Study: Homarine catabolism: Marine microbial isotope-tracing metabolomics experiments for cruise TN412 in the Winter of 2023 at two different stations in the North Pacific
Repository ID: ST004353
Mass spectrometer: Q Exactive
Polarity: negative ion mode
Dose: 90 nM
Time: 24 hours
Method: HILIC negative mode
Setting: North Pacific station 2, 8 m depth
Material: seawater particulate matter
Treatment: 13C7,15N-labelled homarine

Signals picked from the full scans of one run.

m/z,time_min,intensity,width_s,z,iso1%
112.985,11.19,1.0e5,56,-,-
114.919,11.20,1.6e5,45,-,-
128.900,11.20,1.6e5,36,-,-
136.880,11.20,4.7e4,15,-,-
144.869,11.22,5.5e5,38,-,-
146.866,11.22,5.2e5,39,-,-
148.863,11.22,1.6e5,39,-,-
134.883,11.23,5.3e5,57,-,-
126.903,11.23,2.7e5,39,-,-
286.107,11.23,1.2e5,7,-,-
236.114,11.23,7.9e4,7,-,-
118.050,11.23,6.4e4,9,-,-
92.959,11.25,3.7e5,8,1,14
215.033,11.25,2.7e5,9,-,-
159.905,11.25,1.2e5,5,-,-
152.883,11.25,1.1e5,5,-,-
217.030,11.25,9.0e4,9,-,-
150.886,11.25,7.6e4,5,-,-
168.916,11.25,6.6e4,7,-,-
186.882,11.25,6.3e4,3,-,-
110.933,11.25,4.8e4,8,-,-
74.961,11.27,1.7e5,9,-,-
160.841,11.27,1.5e5,5,-,-
108.936,11.27,1.3e5,9,-,-
135.894,11.27,1.0e5,7,-,-
88.003,11.27,8.7e4,34,-,-
240.089,11.27,5.1e4,11,-,-
93.019,11.27,5.1e4,23,-,-
164.835,11.27,4.6e4,10,-,-
82.029,11.28,5.2e5,7,-,-
82.040,11.28,5.2e5,7,-,-
80.964,11.28,3.8e5,8,-,-
170.833,11.28,3.5e5,8,-,-
136.891,11.28,2.5e5,9,-,-
168.836,11.28,2.2e5,6,-,-
172.829,11.28,2.0e5,6,-,-
195.811,11.28,1.4e5,5,-,-
174.828,11.28,8.6e4,7,-,-
76.958,11.28,7.2e4,9,-,-
312.130,11.28,4.9e4,9,-,-
197.807,11.30,1.8e5,6,-,-
87.008,11.30,1.3e5,101,-,-
199.805,11.30,1.1e5,6,-,-
198.924,11.30,6.8e4,6,-,-
61.036,11.30,5.3e4,10,-,-
200.921,11.30,4.9e4,5,-,-
61.027,11.32,7.0e4,18,-,-
90.009,11.33,5.5e5,6,-,-
98.966,11.33,5.0e5,8,-,-
166.054,11.33,2.9e5,98,-,-
121.028,11.33,8.5e4,6,-,-
87.019,11.33,5.9e4,10,-,-
134.981,11.36,1.1e5,34,-,-
176.065,11.36,5.4e4,16,-,-
93.033,11.38,2.1e5,31,-,-
269.116,11.38,5.5e4,14,-,-
168.077,11.38,5.3e4,16,-,-
85.028,11.41,1.5e5,19,-,-
123.030,11.41,7.2e4,28,-,-
304.921,11.41,5.0e4,19,-,-
61.010,11.41,4.7e4,20,-,-
115.003,11.42,5.5e5,12,-,-
129.018,11.42,3.8e5,10,-,-
96.056,11.42,2.8e5,57,-,-
111.019,11.42,2.6e5,57,-,-
114.019,11.42,1.8e5,48,-,-
137.046,11.42,1.2e5,19,-,-
230.105,11.42,9.4e4,60,-,-
96.019,11.42,7.4e4,8,-,-
152.082,11.42,5.0e4,12,-,-
190.081,11.42,4.9e4,22,-,-
115.039,11.46,8.2e4,31,-,-
96.976,11.47,1.1e5,15,-,-
121.029,11.47,8.2e4,9,-,-
214.933,11.47,5.3e4,13,-,-
61.017,11.49,4.9e5,6,-,-
146.035,11.49,2.6e5,57,-,-
243.100,11.49,1.3e5,21,-,-
148.062,11.49,1.3e5,44,-,-
204.089,11.49,1.2e5,33,-,-
126.030,11.49,8.3e4,23,-,-
137.071,11.49,6.3e4,67,-,-
69.016,11.49,6.1e4,28,-,-
94.913,11.49,5.3e4,22,-,-
133.059,11.50,1.6e5,60,-,-
237.089,11.50,1.1e5,21,-,-
61.002,11.50,1.0e5,15,-,-
95.975,11.50,9.4e4,31,-,-
153.066,11.50,5.9e4,14,-,-
93.019,11.50,5.7e4,40,-,-
141.020,11.50,5.7e4,16,-,-
149.071,11.50,5.1e4,42,-,-
257.939,11.50,4.9e4,25,-,-
188.939,11.50,4.8e4,14,-,-
154.061,11.52,9.5e4,23,-,-
61.027,11.52,7.7e4,29,-,-
215.094,11.52,6.4e4,64,-,-
240.089,11.52,5.5e4,47,-,-
192.077,11.52,4.6e4,23,-,-
117.020,11.53,1.3e5,12,-,-
